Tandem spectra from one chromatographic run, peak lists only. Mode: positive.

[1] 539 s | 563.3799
+++ > 30 %: 128.0724 / 179.0654 / 196.1909 / 197.0793 / 210.0543 / 226.9522 / 282.3111 / 451.2569 / 452.2341 / 520.5933 / 531.2321 / 560.3915 / 561.3945 / 561.4272.

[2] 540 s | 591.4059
+++ > 30 %: 165.1694 / 166.1069 / 251.0721 / 251.1258 / 253.8836 / 256.8957 / 280.0944 / 321.2177 / 359.2944 / 493.3142 / 503.2884 / 567.3424 / 588.4552 / 589.2466.

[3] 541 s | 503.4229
+++ > 30 %: 277.1738 / 415.3878 / 485.3948 / 501.3759 / 501.4001. ++ 5–30 %: 204.1477 / 219.1530 / 279.2021 / 329.2001 / 364.3085 / 392.2370 / 441.4080 / 467.2712 / 471.8125.

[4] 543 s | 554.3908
+++ > 30 %: 109.1012 / 153.1594 / 185.1306 / 197.1009 / 226.9571 / 236.1299 / 255.1035 / 267.1573 / 351.1873 / 359.1919 / 492.5539 / 493.5561 / 551.6326 / 552.3300.

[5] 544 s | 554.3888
+++ > 30 %: 51.0271 / 136.0519 / 165.0549 / 200.0601 / 236.1330 / 237.1288 / 253.1367 / 257.1004 / 298.2341 / 353.2271 / 455.3427 / 521.4652 / 535.5654 / 552.7013.

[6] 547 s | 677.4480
+++ > 30 %: 107.0874 / 209.1346 / 271.3071 / 321.1461 / 337.8688 / 418.2773 / 471.3978 / 517.8362 / 528.1868 / 560.4653 / 660.8265 / 674.5005 / 675.4451 / 675.5080.

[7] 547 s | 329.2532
+++ > 30 %: 111.0787 / 122.1045 / 135.1173 / 137.0980 / 151.0552 / 161.0388 / 167.0161 / 184.8701 / 211.0559 / 233.2079 / 239.1201 / 284.1593 / 313.1816 / 323.1573.

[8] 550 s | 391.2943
+++ > 30 %: 149.0218 / 389.2511. ++ 5–30 %: 121.0275 / 133.0620 / 144.0953 / 150.0246 / 151.0338 / 164.9117 / 184.8871 / 223.0872 / 267.1183 / 285.1510 / 367.2793 / 389.3004.

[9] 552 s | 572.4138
+++ > 30 %: 202.1209 / 248.1277 / 266.1368 / 400.2463 / 460.2639 / 512.3663 / 513.3877. ++ 5–30 %: 210.1287 / 225.0825 / 230.1119 / 264.9714 / 348.1387 / 461.2694 / 569.4436.

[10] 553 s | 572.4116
+++ > 30 %: 220.1242 / 230.1133 / 235.1254 / 248.1241 / 249.1268 / 266.1387 / 400.2442 / 401.2353 / 460.2622 / 512.3661 / 513.4115 / 514.3816 / 527.4184. ++ 5–30 %: 513.3525.

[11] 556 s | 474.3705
+++ > 30 %: 135.0527 / 153.0517 / 171.0681 / 248.0822 / 250.1040 / 305.1307 / 360.2128 / 361.1887 / 362.1917 / 362.2297 / 363.2020 / 365.1877 / 417.3502 / 472.3365.

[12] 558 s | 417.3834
+++ > 30 %: 159.1108 / 162.0643 / 200.0970 / 202.1292 / 248.0988 / 289.0635 / 298.0730 / 305.1728 / 330.0869 / 357.2000 / 361.2433 / 372.2351 / 375.2567 / 415.2485.

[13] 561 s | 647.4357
+++ > 30 %: 237.1613 / 255.1607 / 281.1389 / 282.1407 / 312.3465 / 433.3013 / 476.2892 / 580.4078 / 644.4065 / 644.5565 / 645.4111 / 645.4311 / 645.4783 / 645.5753.

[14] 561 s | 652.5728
+++ > 30 %: 126.0935 / 169.1403 / 193.1337 / 197.1121 / 249.1558 / 292.1510 / 295.0765 / 310.2099 / 317.1683 / 335.1935 / 352.1876 / 440.1810 / 459.3800 / 649.4221.

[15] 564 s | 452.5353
+++ > 30 %: 114.0880 / 125.1297 / 153.0509 / 205.0764 / 222.1129 / 228.2654 / 239.0098 / 267.1212 / 297.1552 / 347.2481 / 392.2144 / 413.2500 / 436.4969 / 437.3789.

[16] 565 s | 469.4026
+++ > 30 %: 109.1057 / 123.0368 / 123.1163 / 152.1387 / 156.1865 / 172.1088 / 177.1695 / 279.1230 / 320.2985 / 354.2034 / 357.1387 / 359.2481 / 466.5357 / 467.5368.

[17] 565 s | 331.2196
+++ > 30 %: 107.0856 / 137.0959 / 153.0041 / 165.7995 / 167.0474 / 177.0265 / 197.0951 / 230.1335 / 250.1588 / 261.1629 / 276.1251 / 286.8638 / 304.1539 / 329.1933.

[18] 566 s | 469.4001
+++ > 30 %: 116.0509 / 123.1207 / 172.1126 / 173.1209 / 191.1882 / 204.0258 / 224.2416 / 283.1742 / 360.3245 / 376.3315 / 390.3361 / 463.2495 / 466.5341 / 467.3460.

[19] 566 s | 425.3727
+++ > 30 %: 121.0951 / 123.0434 / 134.0922 / 135.1152 / 157.0956 / 200.2369 / 209.1032 / 214.1119 / 235.1392 / 249.0800 / 251.1259 / 253.1486 / 324.3288 / 423.2114.

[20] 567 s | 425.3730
+++ > 30 %: 115.9646 / 123.0438 / 123.1155 / 125.0255 / 133.1035 / 137.1010 / 172.9854 / 174.1023 / 278.0375 / 288.1302 / 357.2036 / 404.2738 / 423.2234 / 423.2455.

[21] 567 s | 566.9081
+++ > 30 %: 158.9610 / 213.1265 / 226.9507 / 242.2957 / 271.2619 / 520.5890 / 521.5819 / 563.3792 / 565.3314. ++ 5–30 %: 66.0326 / 95.0847 / 113.0575 / 230.9955 / 302.2209.

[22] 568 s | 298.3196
+++ > 30 %: 91.0525 / 93.0691 / 95.0205 / 102.0870 / 105.0686 / 111.0799 / 121.0975 / 136.1213 / 147.1189 / 160.1213 / 164.9261 / 170.0941 / 184.8950 / 238.1370.

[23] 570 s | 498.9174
+++ > 30 %: 226.9491 / 496.4902. ++ 5–30 %: 131.0695 / 149.0441 / 158.9620 / 349.1940 / 367.1792 / 477.4771 / 495.4847 / 496.3261 / 496.5557 / 496.8323 / 497.2850 / 497.3914.

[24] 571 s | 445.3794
+++ > 30 %: 137.0585 / 139.0744 / 163.1498 / 221.1141 / 224.1760 / 279.1859 / 315.1010 / 317.3698 / 357.2023 / 388.2861 / 389.3065 / 429.3406 / 443.3080 / 443.3544.

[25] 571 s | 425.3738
+++ > 30 %: 98.0908 / 107.9731 / 109.0969 / 109.1115 / 118.0721 / 123.0491 / 123.1119 / 191.1003 / 195.0968 / 199.1486 / 253.1425 / 263.2319 / 287.1167 / 357.1537.

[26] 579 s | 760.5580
+++ > 30 %: 155.0199 / 216.9262 / 226.9537 / 235.1306 / 281.2290 / 384.2581 / 389.3979 / 422.2408 / 466.5285 / 546.4441 / 547.4681 / 692.4817 / 757.5773 / 758.6027.

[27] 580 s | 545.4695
+++ > 30 %: 279.1944 / 289.1810 / 447.3205 / 457.4337 / 481.2623 / 487.3255 / 527.4424 / 543.4349. ++ 5–30 %: 177.0476 / 207.0993 / 264.1530 / 469.3743 / 542.4011 / 543.3833.

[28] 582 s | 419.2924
+++ > 30 %: 111.1125 / 143.0294 / 167.0786 / 275.1576 / 293.1430 / 317.2007 / 335.2195 / 349.1951 / 357.2166 / 359.2369 / 361.2662 / 376.2207 / 417.2144 / 417.2527.

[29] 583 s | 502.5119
+++ > 30 %: 106.9497 / 123.1163 / 133.0870 / 163.0660 / 221.0787 / 230.9252 / 253.1391 / 286.9918 / 313.2173 / 374.1802 / 415.3726 / 471.2690 / 486.1880 / 499.3620.

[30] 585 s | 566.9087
+++ > 30 %: 226.9500. ++ 5–30 %: 158.9644 / 269.2553 / 281.1208 / 294.9360 / 299.0305 / 350.2205 / 481.3233 / 513.4293 / 548.5811 / 563.3601 / 563.8415 / 564.4125 / 565.3601.

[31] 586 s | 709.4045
+++ > 30 %: 235.1021 / 254.1593 / 279.2354 / 361.1850 / 375.2159 / 466.5312 / 467.5398 / 468.5313 / 625.5718 / 678.4252 / 706.4503 / 707.3994 / 707.4551 / 709.4008.

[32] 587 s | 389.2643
+++ > 30 %: 111.0764 / 149.0141 / 150.0895 / 163.9719 / 166.0761 / 193.0744 / 261.1464 / 313.1924 / 319.1591 / 329.1964 / 331.1837 / 357.2058 / 371.7928 / 387.2073.

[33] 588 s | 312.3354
+++ > 30 %: 145.0593 / 152.0771 / 159.1100 / 175.0536 / 182.9969 / 191.1468 / 202.9893 / 207.0961 / 212.1348 / 265.1855 / 281.1180 / 289.1467 / 292.2585 / 310.1495.

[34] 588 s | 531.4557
+++ > 30 %: 101.0638 / 212.1359 / 251.2330 / 257.0712 / 275.1565 / 320.7862 / 327.1016 / 390.3123 / 417.3650 / 419.2348 / 471.4155 / 495.3586 / 529.4326 / 529.5649.

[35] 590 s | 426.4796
+++ > 30 %: 93.0773 / 120.0556 / 135.1231 / 185.1099 / 198.2174 / 202.2147 / 226.2555 / 227.2529 / 230.2432 / 235.1012 / 240.2734 / 254.2817 / 311.1482 / 408.4550.

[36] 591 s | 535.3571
+++ > 30 %: 111.1214 / 112.1139 / 254.2782 / 269.3068 / 282.3167 / 286.3101 / 492.5488 / 495.2534 / 498.3350 / 520.5807 / 532.3795 / 532.4410 / 533.3731 / 533.4370.

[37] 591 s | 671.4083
+++ > 30 %: 158.9659 / 165.0932 / 201.1519 / 211.1271 / 293.1837 / 333.2886 / 375.2462 / 409.2769 / 513.3800 / 633.5427 / 666.1953 / 668.3833 / 669.4426 / 669.5396.

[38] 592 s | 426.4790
+++ > 30 %: 114.1311 / 121.0214 / 121.1068 / 129.0909 / 198.2207 / 202.2188 / 226.2471 / 227.2603 / 240.0646 / 241.2719 / 248.0554 / 254.2786 / 408.4513 / 409.4532.

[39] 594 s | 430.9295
+++ > 30 %: 158.9636 / 226.9516 / 429.3267. ++ 5–30 %: 102.9559 / 123.0418 / 138.1075 / 191.0736 / 227.9507 / 234.1587 / 311.3232 / 319.2321 / 428.2206 / 429.2483 / 429.2991.

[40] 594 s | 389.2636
+++ > 30 %: 162.1024 / 184.9877 / 187.0372 / 218.1627 / 221.1627 / 275.1515 / 277.1426 / 278.1475 / 333.1644 / 341.1974 / 371.2004 / 371.2272 / 387.1974 / 387.2314.

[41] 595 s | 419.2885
+++ > 30 %: 155.0649 / 179.1467 / 198.8771 / 231.1713 / 239.1309 / 251.1159 / 305.2322 / 331.2635 / 345.2460 / 350.1709 / 359.2598 / 417.2484 / 417.2901 / 417.3587.

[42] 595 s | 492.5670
+++ > 30 %: 90.9807 / 123.1147 / 150.0891 / 158.9629 / 242.2779 / 270.3206 / 291.1725 / 294.3190 / 349.2442 / 383.2243 / 409.3244 / 424.2380 / 451.3079 / 490.5303.

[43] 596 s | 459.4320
+++ > 30 %: 92.1077 / 121.0689 / 134.9800 / 173.1106 / 191.0090 / 200.9503 / 281.2119 / 289.1303 / 367.3118 / 377.1935 / 390.2540 / 457.2682 / 457.3305 / 457.4047.

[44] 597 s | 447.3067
+++ > 30 %: 107.9710 / 139.8879 / 158.9653 / 165.0888 / 188.9822 / 244.8484 / 265.1147 / 293.1308 / 334.1556 / 361.2920 / 387.2856 / 445.3217 / 445.3286 / 445.3680.

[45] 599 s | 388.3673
+++ > 30 %: 149.0225 / 162.9519 / 178.9783 / 249.1055 / 252.1303 / 287.1709 / 313.2108 / 317.1895 / 329.1502 / 331.2016 / 333.2032 / 333.2759 / 342.2448 / 350.6839.

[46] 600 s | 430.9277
+++ > 30 %: 158.9642 / 226.9469 / 373.2491 / 429.2981. ++ 5–30 %: 109.1054 / 123.1188 / 142.9651 / 221.1532 / 223.1170 / 279.1401 / 321.2508 / 361.2918 / 376.2399 / 429.2881.

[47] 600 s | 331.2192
+++ > 30 %: 98.0969 / 105.0728 / 119.0823 / 182.0940 / 195.0999 / 199.0001 / 207.1083 / 213.1438 / 237.9407 / 239.9466 / 273.1011 / 294.3080 / 302.1722 / 329.1866.

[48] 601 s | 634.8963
+++ > 30 %: 226.9517. ++ 5–30 %: 116.9848 / 158.9646 / 278.0007 / 291.1835 / 310.2908 / 362.9261 / 469.9489 / 482.2868 / 487.4363 / 531.4662 / 558.4620 / 631.5197 / 632.5623.

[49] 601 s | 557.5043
+++ > 30 %: 216.9230 / 226.9528 / 230.1762 / 279.1867 / 291.1140 / 291.1547 / 357.2823 / 471.4373 / 525.3567 / 540.5698 / 554.4585 / 555.3647 / 555.4659 / 555.8452.

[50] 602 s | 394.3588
+++ > 30 %: 49.0407 / 125.1033 / 158.9551 / 160.1241 / 177.2044 / 178.9866 / 190.1363 / 259.0610 / 267.7142 / 277.1686 / 302.2728 / 322.2453 / 325.1979 / 329.0822.

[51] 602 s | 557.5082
+++ > 30 %: 130.1592 / 158.9617 / 185.0415 / 226.9484 / 304.1928 / 355.2802 / 420.1049 / 468.3542 / 524.8463 / 554.3659 / 554.8476 / 555.3681 / 555.4152 / 555.4693.

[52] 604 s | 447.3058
+++ > 30 %: 139.1102 / 149.0228 / 263.1294 / 277.1456 / 333.1604 / 389.3072 / 391.2072 / 445.2435 / 445.2824 / 445.3008 / 445.3205 / 445.3305 / 445.3575 / 445.4634.

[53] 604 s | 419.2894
+++ > 30 %: 98.9861 / 161.1382 / 186.0230 / 193.0788 / 205.0884 / 221.1062 / 289.1367 / 331.2668 / 359.2153 / 361.2304 / 380.7903 / 417.2088 / 417.2481 / 417.2949.

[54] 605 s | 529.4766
+++ > 30 %: 527.4436. ++ 5–30 %: 237.1100 / 329.1405 / 363.1344 / 376.3605 / 417.3743 / 460.2452 / 465.1729 / 471.3475 / 472.3953 / 474.9944 / 496.3390 / 526.2635 / 526.3409.

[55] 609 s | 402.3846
+++ > 30 %: 150.0907 / 331.2043. ++ 5–30 %: 107.0732 / 119.0668 / 119.0870 / 123.0346 / 125.0896 / 132.0790 / 133.0872 / 135.0805 / 207.1049 / 248.1763 / 317.1821 / 345.2037.

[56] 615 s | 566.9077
+++ > 30 %: 158.9615 / 226.9499. ++ 5–30 %: 227.9498 / 282.3133 / 362.9278 / 382.1844 / 481.3157 / 549.5924 / 554.1699 / 563.3776 / 563.4574 / 564.3746 / 565.3292 / 565.3358.

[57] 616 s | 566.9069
+++ > 30 %: 158.9612 / 226.9511. ++ 5–30 %: 123.0723 / 139.0395 / 147.0030 / 217.0844 / 221.1087 / 225.1042 / 512.3316 / 520.5812 / 521.5685 / 563.3788 / 564.3743 / 565.3553.

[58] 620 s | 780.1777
+++ > 30 %: 494.5638 / 495.5722. ++ 5–30 %: 131.9921 / 137.0543 / 226.9499 / 229.8746 / 251.0637 / 345.2639 / 407.1642 / 407.2365 / 491.2936 / 566.9087 / 582.3380 / 776.5063.

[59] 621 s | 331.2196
+++ > 30 %: 103.9678 / 123.1142 / 181.0827 / 213.1319 / 237.0111 / 248.1546 / 259.1694 / 263.1158 / 268.0558 / 273.1436 / 276.1584 / 304.2096 / 309.8068 / 329.2043.

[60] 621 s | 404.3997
+++ > 30 %: 109.0658 / 123.0436 / 134.9997 / 153.0524 / 155.0073 / 158.9623 / 193.0811 / 198.9915 / 222.1249 / 309.1135 / 331.2074 / 343.2162 / 347.1721 / 402.4122.

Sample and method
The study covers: Acropora, Porites
MS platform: maXis
Run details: method: maXis qTOF positive mode; material: coral or algae tissue disc; extract: 70% methanol; setting: Flint island; transect sample: C
Title: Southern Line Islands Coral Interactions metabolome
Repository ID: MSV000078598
